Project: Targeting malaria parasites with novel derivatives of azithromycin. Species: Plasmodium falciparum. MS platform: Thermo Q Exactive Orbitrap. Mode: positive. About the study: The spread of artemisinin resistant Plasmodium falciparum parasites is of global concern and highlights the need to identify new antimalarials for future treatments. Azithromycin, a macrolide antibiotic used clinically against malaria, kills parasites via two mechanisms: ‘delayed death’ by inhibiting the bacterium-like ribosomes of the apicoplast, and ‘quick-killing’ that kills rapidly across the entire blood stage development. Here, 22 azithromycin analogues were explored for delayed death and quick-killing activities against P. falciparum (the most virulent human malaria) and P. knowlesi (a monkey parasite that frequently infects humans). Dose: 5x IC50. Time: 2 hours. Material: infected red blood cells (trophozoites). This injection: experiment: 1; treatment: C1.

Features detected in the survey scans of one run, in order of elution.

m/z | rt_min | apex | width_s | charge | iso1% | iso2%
227.199 | 13.76 | 5.1e4 | 34 | - | - | -
682.519 | 13.76 | 4.8e4 | 4 | - | - | -
393.311 | 13.76 | 4.4e4 | 8 | - | - | -
220.093 | 13.78 | 1.6e5 | 11 | - | - | -
200.113 | 13.78 | 7.2e4 | 11 | - | - | -
722.976 | 13.78 | 6.8e4 | 10 | - | - | -
720.978 | 13.78 | 6.1e4 | 8 | - | - | -
138.906 | 13.78 | 5.0e4 | 12 | - | - | -
178.071 | 13.78 | 4.3e4 | 11 | - | - | -
255.095 | 13.78 | 4.1e4 | 10 | - | - | -
939.912 | 13.78 | 4.0e4 | 8 | - | - | -
725.938 | 13.78 | 3.9e4 | 6 | - | - | -
294.206 | 13.78 | 3.7e4 | 7 | - | - | -
140.903 | 13.78 | 3.4e4 | 14 | - | - | -
628.346 | 13.78 | 2.7e4 | 6 | - | - | -
165.076 | 13.80 | 7.9e4 | 9 | - | - | -
314.779 | 13.80 | 4.9e4 | 16 | - | - | -
234.116 | 13.80 | 4.7e4 | 12 | - | - | -
327.008 | 13.80 | 3.9e4 | 29 | - | - | -
430.721 | 13.80 | 3.8e4 | 6 | - | - | -
129.055 | 13.80 | 3.7e4 | 10 | - | - | -
511.430 | 13.80 | 3.6e4 | 6 | - | - | -
142.086 | 13.80 | 3.5e4 | 5 | - | - | -
228.108 | 13.80 | 3.2e4 | 12 | - | - | -
724.974 | 13.81 | 6.1e4 | 8 | - | - | -
254.823 | 13.81 | 5.7e4 | 17 | - | - | -
726.970 | 13.81 | 5.0e4 | 5 | - | - | -
729.930 | 13.81 | 4.0e4 | 9 | - | - | -
326.280 | 13.81 | 3.6e4 | 13 | - | - | -
247.104 | 13.83 | 8.7e4 | 15 | - | - | -
198.862 | 13.83 | 5.6e4 | 12 | - | - | -
196.865 | 13.83 | 5.1e4 | 12 | - | - | -
316.777 | 13.83 | 4.0e4 | 3 | - | - | -
322.107 | 13.83 | 3.7e4 | 23 | - | - | -
312.782 | 13.83 | 3.2e4 | 10 | - | - | -
326.182 | 13.84 | 4.8e4 | 14 | - | - | -
372.738 | 13.84 | 4.4e4 | 5 | - | - | -
181.999 | 13.84 | 4.2e4 | 6 | - | - | -
340.327 | 13.84 | 3.5e4 | 14 | - | - | -
430.696 | 13.84 | 2.8e4 | 11 | - | - | -
718.017 | 13.86 | 1.4e5 | 35 | - | - | -
720.016 | 13.86 | 1.3e5 | 33 | - | - | -
716.021 | 13.86 | 1.2e5 | 27 | - | - | -
217.180 | 13.86 | 2.8e4 | 22 | - | - | -
312.217 | 13.86 | 2.8e4 | 5 | - | - | -
495.102 | 13.86 | 2.8e4 | 12 | - | - | -
313.143 | 13.86 | 2.6e4 | 6 | - | - | -
104.107 | 13.86 | 2.6e4 | 18 | - | - | -
204.087 | 13.86 | 2.6e4 | 19 | - | - | -
172.133 | 13.86 | 2.6e4 | 30 | - | - | -
171.149 | 13.88 | 5.9e4 | 25 | - | - | -
227.152 | 13.88 | 5.0e4 | 23 | - | - | -
258.818 | 13.88 | 5.0e4 | 15 | - | - | -
374.734 | 13.88 | 4.1e4 | 8 | - | - | -
1199.050 | 13.88 | 3.9e4 | 11 | - | - | -
302.899 | 13.88 | 3.8e4 | 8 | - | - | -
1203.035 | 13.88 | 3.3e4 | 9 | - | - | -
183.996 | 13.88 | 3.1e4 | 13 | - | - | -
256.821 | 13.89 | 7.6e4 | 20 | - | - | -
186.124 | 13.89 | 3.5e4 | 19 | - | - | -
738.623 | 13.89 | 3.4e4 | 8 | - | - | -
345.002 | 13.89 | 3.3e4 | 19 | - | - | -
116.107 | 13.89 | 3.0e4 | 26 | - | - | -
198.089 | 13.91 | 1.7e5 | 16 | - | - | -
474.122 | 13.91 | 6.7e4 | 13 | - | - | -
270.036 | 13.91 | 4.6e4 | 7 | - | - | -
245.629 | 13.91 | 4.3e4 | 7 | - | - | -
177.091 | 13.91 | 3.9e4 | 6 | - | - | -
347.192 | 13.91 | 3.2e4 | 11 | - | - | -
174.112 | 13.91 | 3.1e4 | 15 | - | - | -
250.188 | 13.91 | 2.9e4 | 22 | - | - | -
490.251 | 13.93 | 1.8e5 | 15 | 1 | 27 | -
112.050 | 13.93 | 1.6e5 | 13 | - | - | -
877.549 | 13.93 | 3.8e4 | 9 | - | - | -
299.016 | 13.93 | 3.0e4 | 7 | - | - | -
375.224 | 13.94 | 1.7e5 | 15 | - | - | -
876.552 | 13.96 | 3.6e4 | 8 | - | - | -
212.175 | 13.96 | 3.1e4 | 7 | - | - | -
340.338 | 13.97 | 4.7e4 | 9 | - | - | -
343.005 | 13.97 | 3.9e4 | 24 | - | - | -
252.144 | 13.97 | 3.3e4 | 7 | - | - | -
227.218 | 13.97 | 3.2e4 | 13 | - | - | -
716.543 | 13.99 | 6.3e4 | 13 | - | - | -
376.226 | 13.99 | 3.7e4 | 14 | - | - | -
284.222 | 13.99 | 3.5e4 | 8 | - | - | -
555.536 | 13.99 | 3.1e4 | 10 | - | - | -
151.032 | 13.99 | 3.1e4 | 5 | - | - | -
212.116 | 14.01 | 7.1e4 | 5 | - | - | -
875.555 | 14.01 | 5.1e4 | 33 | - | - | -
715.543 | 14.01 | 4.3e4 | 15 | - | - | -
259.045 | 14.01 | 3.6e4 | 10 | - | - | -
151.096 | 14.01 | 3.6e4 | 5 | - | - | -
340.314 | 14.01 | 3.4e4 | 23 | - | - | -
599.402 | 14.01 | 3.0e4 | 7 | - | - | -
130.159 | 14.01 | 2.8e4 | 18 | - | - | -
329.005 | 14.02 | 3.3e4 | 17 | - | - | -
384.150 | 14.02 | 2.5e4 | 22 | - | - | -
340.225 | 14.04 | 6.7e4 | 27 | - | - | -
266.142 | 14.04 | 3.9e4 | 5 | - | - | -
130.123 | 14.04 | 3.5e4 | 6 | - | - | -
1194.573 | 14.06 | 3.2e4 | 10 | 1 | 45 | -
257.150 | 14.07 | 4.3e4 | 5 | - | - | -
212.122 | 14.07 | 4.0e4 | 25 | - | - | -
714.546 | 14.07 | 3.6e4 | 16 | - | - | -
212.179 | 14.07 | 2.5e4 | 13 | - | - | -
551.064 | 14.09 | 6.5e4 | 4 | - | - | -
717.541 | 14.09 | 3.6e4 | 9 | - | - | -
412.139 | 14.09 | 3.4e4 | 9 | - | - | -
280.162 | 14.09 | 3.1e4 | 9 | - | - | -
876.067 | 14.10 | 7.3e4 | 24 | - | - | -
878.059 | 14.10 | 2.8e4 | 13 | - | - | -
878.547 | 14.10 | 2.6e4 | 16 | - | - | -
722.015 | 14.12 | 8.4e4 | 33 | - | - | -
212.061 | 14.12 | 6.6e4 | 8 | - | - | -
302.565 | 14.12 | 5.6e4 | 9 | - | - | -
555.056 | 14.12 | 5.2e4 | 7 | - | - | -
490.099 | 14.14 | 5.7e4 | 11 | - | - | -
251.164 | 14.14 | 4.3e4 | 11 | - | - | -
114.055 | 14.14 | 3.3e4 | 17 | - | - | -
181.037 | 14.14 | 3.2e4 | 21 | - | - | -
291.499 | 14.15 | 9.5e4 | 27 | 3 | 39 | -
1200.076 | 14.15 | 7.8e4 | 18 | - | - | -
393.050 | 14.15 | 6.8e4 | 16 | - | - | -
453.277 | 14.15 | 6.5e4 | 25 | - | - | -
287.044 | 14.15 | 5.3e4 | 13 | - | - | -
1199.066 | 14.15 | 3.9e4 | 11 | - | - | -
1201.047 | 14.15 | 3.6e4 | 10 | - | - | -
723.052 | 14.15 | 3.3e4 | 11 | - | - | -
231.185 | 14.15 | 3.1e4 | 10 | - | - | -
1194.091 | 14.17 | 2.2e5 | 21 | 1 | 30 | 88
1192.094 | 14.17 | 1.8e5 | 20 | 1 | 31 | -
220.081 | 14.17 | 1.4e5 | 14 | - | - | -
437.247 | 14.17 | 1.3e5 | 21 | - | - | -
1190.096 | 14.17 | 1.0e5 | 16 | - | - | -
391.053 | 14.17 | 7.1e4 | 11 | - | - | -
605.063 | 14.17 | 6.3e4 | 15 | - | - | -
870.077 | 14.17 | 4.0e4 | 7 | - | - | -
873.567 | 14.17 | 3.6e4 | 8 | - | - | -
444.055 | 14.18 | 1.3e5 | 17 | - | - | -
340.047 | 14.18 | 1.3e5 | 26 | - | - | -
872.075 | 14.18 | 8.7e4 | 19 | - | - | -
340.326 | 14.18 | 4.8e4 | 6 | - | - | -
86.060 | 14.18 | 3.9e4 | 10 | - | - | -
446.053 | 14.20 | 1.5e5 | 23 | - | - | -
336.053 | 14.20 | 9.1e4 | 21 | - | - | -
448.050 | 14.20 | 9.0e4 | 16 | - | - | -
308.149 | 14.20 | 8.9e4 | 9 | - | - | -
163.060 | 14.20 | 8.1e4 | 9 | - | - | -
342.044 | 14.20 | 6.6e4 | 20 | - | - | -
503.052 | 14.20 | 5.7e4 | 12 | - | - | -
495.064 | 14.20 | 4.4e4 | 14 | - | - | -
133.061 | 14.20 | 3.8e4 | 15 | - | - | -
142.032 | 14.20 | 3.7e4 | 9 | - | - | -
226.128 | 14.20 | 3.3e4 | 13 | - | - | -
707.074 | 14.21 | 2.1e5 | 21 | - | - | -
721.055 | 14.21 | 1.7e5 | 20 | - | - | -
499.056 | 14.21 | 1.5e5 | 23 | - | - | -
1198.083 | 14.21 | 1.3e5 | 19 | - | - | -
283.050 | 14.21 | 7.5e4 | 4 | - | - | -
102.055 | 14.21 | 7.0e4 | 4 | - | - | -
877.064 | 14.21 | 6.6e4 | 20 | - | - | -
1188.095 | 14.21 | 6.4e4 | 8 | - | - | -
608.059 | 14.21 | 4.4e4 | 9 | - | - | -
609.057 | 14.21 | 4.4e4 | 8 | - | - | -
213.178 | 14.21 | 4.4e4 | 8 | - | - | -
308.061 | 14.23 | 2.2e5 | 14 | - | - | -
338.050 | 14.23 | 1.6e5 | 21 | - | - | -
501.052 | 14.23 | 1.1e5 | 23 | - | - | -
308.139 | 14.23 | 9.9e4 | 13 | - | - | -
554.056 | 14.23 | 9.0e4 | 27 | - | - | -
179.040 | 14.23 | 8.9e4 | 24 | - | - | -
177.043 | 14.23 | 8.7e4 | 28 | - | - | -
285.047 | 14.23 | 8.4e4 | 20 | - | - | -
127.039 | 14.23 | 5.9e4 | 8 | - | - | -
179.055 | 14.23 | 5.3e4 | 10 | - | - | -
1202.074 | 14.23 | 5.2e4 | 3 | - | - | -
450.047 | 14.23 | 4.5e4 | 7 | - | - | -
296.171 | 14.25 | 1.8e5 | 15 | - | - | -
145.049 | 14.25 | 1.4e5 | 16 | - | - | -
355.658 | 14.25 | 1.3e5 | 16 | 2 | 56 | -
497.058 | 14.25 | 1.2e5 | 15 | - | - | -
710.309 | 14.25 | 1.1e5 | 10 | 1 | 21 | -
340.302 | 14.25 | 8.9e4 | 25 | - | - | -
233.113 | 14.25 | 8.8e4 | 13 | - | - | -
607.061 | 14.25 | 6.3e4 | 16 | - | - | -
323.164 | 14.25 | 6.0e4 | 10 | - | - | -
212.134 | 14.25 | 5.8e4 | 8 | - | - | -
85.028 | 14.25 | 4.4e4 | 9 | - | - | -
982.069 | 14.25 | 2.8e4 | 13 | - | - | -
714.070 | 14.26 | 2.0e5 | 24 | - | - | -
333.053 | 14.26 | 1.6e5 | 12 | 2 | 35 | -
716.064 | 14.26 | 1.2e5 | 17 | - | - | -
665.100 | 14.26 | 1.0e5 | 12 | - | - | -
874.071 | 14.26 | 1.0e5 | 27 | - | - | -
442.059 | 14.26 | 5.9e4 | 11 | - | - | -
615.174 | 14.26 | 5.4e4 | 6 | - | - | -
660.064 | 14.26 | 5.3e4 | 19 | - | - | -
148.589 | 14.28 | 1.8e5 | 12 | - | - | -
291.064 | 14.28 | 1.5e5 | 13 | - | - | -
552.059 | 14.28 | 1.1e5 | 21 | - | - | -
162.022 | 14.28 | 7.9e4 | 13 | - | - | -
550.063 | 14.28 | 6.7e4 | 8 | - | - | -
658.066 | 14.28 | 4.8e4 | 9 | - | - | -
603.067 | 14.28 | 3.7e4 | 19 | - | - | -
462.349 | 14.28 | 2.8e4 | 13 | - | - | -
276.119 | 14.29 | 1.2e5 | 13 | - | - | -
873.073 | 14.29 | 1.0e5 | 26 | - | - | -
308.043 | 14.29 | 9.9e4 | 15 | - | - | -
290.080 | 14.29 | 8.0e4 | 11 | - | - | -
871.076 | 14.29 | 6.7e4 | 15 | - | - | -
556.054 | 14.29 | 5.5e4 | 8 | - | - | -
395.047 | 14.29 | 2.8e4 | 17 | - | - | -
233.059 | 14.31 | 1.9e5 | 14 | - | - | -
1197.075 | 14.31 | 6.3e4 | 6 | - | - | -
245.059 | 14.31 | 5.6e4 | 9 | - | - | -
342.265 | 14.31 | 4.7e4 | 15 | - | - | -
184.038 | 14.32 | 1.1e5 | 13 | - | - | -
875.070 | 14.32 | 9.9e4 | 21 | - | - | -
553.059 | 14.32 | 8.8e4 | 20 | - | - | -
100.112 | 14.32 | 7.5e4 | 4 | - | - | -
456.352 | 14.32 | 5.7e4 | 7 | - | - | -
129.066 | 14.32 | 4.3e4 | 7 | - | - | -
304.114 | 14.34 | 6.3e4 | 9 | - | - | -
195.102 | 14.36 | 1.5e5 | 1032 | - | - | -
184.095 | 14.36 | 1.2e5 | 6 | - | - | -
177.100 | 14.36 | 1.0e5 | 14 | - | - | -
162.076 | 14.36 | 5.3e4 | 22 | - | - | -
715.546 | 14.36 | 4.0e4 | 12 | - | - | -
498.256 | 14.37 | 6.9e4 | 10 | - | - | -
86.096 | 14.37 | 6.1e4 | 6 | - | - | -
286.151 | 14.37 | 2.7e4 | 7 | - | - | -
184.135 | 14.39 | 1.1e5 | 11 | - | - | -
314.779 | 14.39 | 5.2e4 | 7 | - | - | -
214.082 | 14.39 | 5.1e4 | 12 | - | - | -
90.055 | 14.42 | 1.9e5 | 6 | - | - | -
244.202 | 14.42 | 7.3e4 | 31 | - | - | -
258.818 | 14.42 | 5.2e4 | 7 | - | - | -
165.055 | 14.42 | 2.8e4 | 36 | - | - | -
404.214 | 14.43 | 2.0e5 | 15 | 1 | 26 | -
252.108 | 14.43 | 1.3e5 | 12 | - | - | -
98.984 | 14.43 | 1.0e5 | 11 | - | - | -
228.108 | 14.43 | 9.6e4 | 13 | - | - | -
156.042 | 14.43 | 6.6e4 | 6 | - | - | -
417.246 | 14.43 | 5.7e4 | 12 | - | - | -
357.282 | 14.43 | 5.6e4 | 8 | - | - | -
212.174 | 14.43 | 2.6e4 | 8 | - | - | -
304.161 | 14.45 | 1.6e5 | 13 | - | - | -
118.123 | 14.45 | 1.1e5 | 99 | - | - | -
254.823 | 14.45 | 5.8e4 | 7 | - | - | -
181.999 | 14.45 | 2.5e4 | 8 | - | - | -
124.999 | 14.47 | 1.6e5 | 12 | - | - | -
113.000 | 14.47 | 1.1e5 | 6 | - | - | -
184.142 | 14.47 | 1.0e5 | 13 | - | - | -
194.084 | 14.47 | 8.8e4 | 8 | - | - | -
256.820 | 14.47 | 8.3e4 | 6 | - | - | -
425.166 | 14.47 | 5.8e4 | 6 | - | - | -
184.051 | 14.48 | 2.0e5 | 12 | - | - | -
230.066 | 14.48 | 1.9e5 | 9 | - | - | -
248.076 | 14.48 | 1.4e5 | 10 | - | - | -
245.077 | 14.48 | 6.9e4 | 5 | - | - | -
138.907 | 14.48 | 5.5e4 | 9 | - | - | -
196.865 | 14.48 | 5.3e4 | 14 | - | - | -
710.308 | 14.48 | 5.1e4 | 6 | - | - | -
367.139 | 14.48 | 4.9e4 | 6 | - | - | -
128.071 | 14.48 | 4.9e4 | 19 | - | - | -
599.400 | 14.48 | 2.7e4 | 8 | - | - | -
134.045 | 14.50 | 2.0e5 | 11 | - | - | -
425.044 | 14.50 | 1.4e5 | 19 | - | - | -
142.047 | 14.50 | 9.5e4 | 13 | - | - | -
340.204 | 14.50 | 6.0e4 | 12 | - | - | -
384.150 | 14.50 | 5.9e4 | 16 | - | - | -
268.103 | 14.50 | 4.9e4 | 10 | - | - | -
270.118 | 14.51 | 1.1e5 | 6 | - | - | -
391.283 | 14.51 | 1.1e5 | 642 | - | - | -
226.128 | 14.51 | 9.1e4 | 10 | - | - | -
374.036 | 14.51 | 9.0e4 | 13 | - | - | -
100.112 | 14.51 | 8.2e4 | 11 | - | - | -
264.014 | 14.51 | 5.3e4 | 6 | - | - | -
271.965 | 14.53 | 1.0e5 | 5 | - | - | -
375.090 | 14.53 | 9.8e4 | 7 | - | - | -
308.145 | 14.53 | 9.1e4 | 8 | - | - | -
249.983 | 14.53 | 5.0e4 | 5 | - | - | -
195.032 | 14.53 | 4.9e4 | 10 | - | - | -
406.131 | 14.53 | 2.8e4 | 8 | - | - | -
285.069 | 14.55 | 1.8e5 | 9 | - | - | -
328.111 | 14.55 | 1.0e5 | 11 | - | - | -
453.218 | 14.55 | 5.4e4 | 7 | - | - | -
497.199 | 14.56 | 1.1e5 | 12 | - | - | -
285.241 | 14.56 | 8.6e4 | 8 | - | - | -
212.128 | 14.56 | 7.3e4 | 17 | - | - | -
340.327 | 14.56 | 6.4e4 | 11 | - | - | -
177.055 | 14.56 | 4.6e4 | 10 | - | - | -
230.095 | 14.58 | 2.0e5 | 17 | - | - | -
410.140 | 14.58 | 9.8e4 | 8 | - | - | -
352.055 | 14.58 | 8.6e4 | 11 | - | - | -
315.054 | 14.58 | 7.7e4 | 9 | - | - | -
231.098 | 14.58 | 7.0e4 | 13 | - | - | -
447.147 | 14.58 | 5.8e4 | 6 | - | - | -
157.074 | 14.58 | 5.4e4 | 10 | - | - | -
653.122 | 14.58 | 4.9e4 | 11 | - | - | -
484.089 | 14.59 | 9.9e4 | 7 | - | - | -
161.096 | 14.59 | 7.9e4 | 21 | - | - | -
251.113 | 14.59 | 6.2e4 | 12 | - | - | -
342.266 | 14.59 | 4.9e4 | 8 | - | - | -
226.180 | 14.59 | 2.6e4 | 14 | - | - | -
675.101 | 14.59 | 2.5e4 | 9 | - | - | -
326.280 | 14.59 | 2.5e4 | 11 | - | - | -
474.220 | 14.61 | 1.6e5 | 15 | 1 | 16 | -
100.112 | 14.61 | 1.1e5 | 8 | - | - | -
462.107 | 14.61 | 9.3e4 | 12 | - | - | -
405.197 | 14.61 | 9.3e4 | 7 | - | - | -
353.108 | 14.61 | 9.2e4 | 10 | - | - | -
253.121 | 14.61 | 8.7e4 | 14 | - | - | -
413.790 | 14.61 | 7.6e4 | 3 | - | - | -
331.076 | 14.61 | 4.1e4 | 14 | - | - | -
293.071 | 14.63 | 1.3e5 | 12 | - | - | -
361.183 | 14.63 | 1.2e5 | 12 | - | - | -
452.212 | 14.63 | 7.8e4 | 12 | - | - | -
499.107 | 14.63 | 4.7e4 | 6 | - | - | -
189.123 | 14.63 | 2.7e4 | 6 | - | - | -
149.058 | 14.64 | 1.1e5 | 14 | - | - | -
199.169 | 14.64 | 5.7e4 | 11 | - | - | -
760.583 | 14.64 | 3.1e4 | 11 | - | - | -
261.156 | 14.64 | 3.1e4 | 9 | - | - | -
131.034 | 14.64 | 2.9e4 | 11 | - | - | -
295.113 | 14.66 | 2.1e5 | 10 | - | - | -
333.177 | 14.66 | 1.3e5 | 13 | - | - | -
440.125 | 14.66 | 1.2e5 | 11 | - | - | -
110.071 | 14.66 | 1.1e5 | 26 | - | - | -
345.127 | 14.66 | 6.2e4 | 11 | - | - | -
157.170 | 14.66 | 6.1e4 | 10 | - | - | -
431.232 | 14.67 | 1.9e5 | 12 | 1 | 15 | -
359.148 | 14.67 | 1.4e5 | 11 | - | - | -
381.130 | 14.67 | 8.0e4 | 11 | - | - | -
403.112 | 14.67 | 5.8e4 | 16 | - | - | -
148.044 | 14.69 | 1.0e5 | 11 | - | - | -
508.111 | 14.69 | 9.4e4 | 10 | 1 | 23 | -
453.277 | 14.69 | 6.9e4 | 11 | - | - | -
452.359 | 14.69 | 5.8e4 | 11 | - | - | -
123.055 | 14.69 | 5.5e4 | 15 | - | - | -
215.094 | 14.69 | 5.4e4 | 14 | - | - | -
323.144 | 14.69 | 4.6e4 | 14 | - | - | -
543.073 | 14.69 | 2.6e4 | 7 | - | - | -
152.032 | 14.70 | 2.2e5 | 17 | - | - | -
214.006 | 14.70 | 2.0e5 | 19 | - | - | -
552.076 | 14.70 | 1.3e5 | 13 | 1 | 14 | -
331.755 | 14.70 | 1.2e5 | 44 | 2 | 53 | -
100.112 | 14.70 | 1.0e5 | 27 | - | - | -
530.094 | 14.70 | 9.6e4 | 10 | - | - | -
486.131 | 14.70 | 6.7e4 | 8 | - | - | -
212.133 | 14.70 | 6.1e4 | 10 | - | - | -
148.036 | 14.70 | 5.4e4 | 4 | - | - | -
212.013 | 14.70 | 2.8e4 | 15 | - | - | -
383.041 | 14.72 | 2.1e5 | 17 | - | - | -
130.068 | 14.72 | 6.6e4 | 17 | - | - | -
207.998 | 14.72 | 6.0e4 | 14 | - | - | -
701.493 | 14.72 | 5.3e4 | 12 | - | - | -
212.062 | 14.72 | 4.2e4 | 11 | - | - | -
213.178 | 14.72 | 3.1e4 | 9 | - | - | -
399.015 | 14.72 | 3.0e4 | 6 | - | - | -
738.621 | 14.72 | 2.5e4 | 19 | - | - | -
697.539 | 14.74 | 1.1e5 | 181 | 1 | 19 | -
274.103 | 14.74 | 1.1e5 | 13 | - | - | -
574.057 | 14.74 | 9.8e4 | 11 | - | - | -
573.250 | 14.74 | 8.4e4 | 7 | - | - | -
212.078 | 14.74 | 8.1e4 | 10 | - | - | -
158.154 | 14.74 | 8.0e4 | 33 | - | - | -
316.111 | 14.74 | 5.2e4 | 10 | - | - | -
163.060 | 14.74 | 5.1e4 | 15 | - | - | -
277.730 | 14.74 | 5.1e4 | 11 | - | - | -
250.188 | 14.74 | 2.7e4 | 18 | - | - | -
373.234 | 14.75 | 7.7e4 | 8 | - | - | -
596.040 | 14.75 | 7.0e4 | 13 | - | - | -
351.250 | 14.77 | 1.2e5 | 31 | 2 | 54 | -
147.121 | 14.77 | 1.2e5 | 9 | - | - | -
358.208 | 14.77 | 1.0e5 | 13 | - | - | -
372.088 | 14.77 | 8.9e4 | 10 | - | - | -
203.139 | 14.77 | 7.3e4 | 13 | - | - | -
218.110 | 14.77 | 5.6e4 | 10 | - | - | -
253.999 | 14.77 | 5.5e4 | 6 | - | - | -
394.070 | 14.77 | 2.8e4 | 7 | - | - | -
174.112 | 14.77 | 2.5e4 | 9 | - | - | -
408.094 | 14.78 | 1.1e5 | 13 | - | - | -
498.402 | 14.78 | 5.7e4 | 6 | - | - | -
227.152 | 14.78 | 5.5e4 | 18 | - | - | -
302.899 | 14.78 | 5.0e4 | 8 | - | - | -
178.059 | 14.80 | 1.1e5 | 14 | - | - | -
151.048 | 14.80 | 1.1e5 | 8 | - | - | -
227.064 | 14.80 | 1.0e5 | 13 | - | - | -
236.149 | 14.80 | 5.8e4 | 7 | - | - | -
424.069 | 14.80 | 5.0e4 | 11 | - | - | -
277.229 | 14.82 | 1.6e5 | 34 | - | - | -
340.216 | 14.82 | 1.2e5 | 625 | - | - | -
315.128 | 14.82 | 1.2e5 | 10 | - | - | -
358.164 | 14.82 | 9.8e4 | 12 | - | - | -
225.034 | 14.82 | 6.7e4 | 8 | - | - | -
112.087 | 14.82 | 5.9e4 | 14 | - | - | -
414.140 | 14.82 | 5.7e4 | 12 | - | - | -
173.081 | 14.82 | 4.3e4 | 22 | - | - | -
191.040 | 14.83 | 1.8e5 | 10 | - | - | -
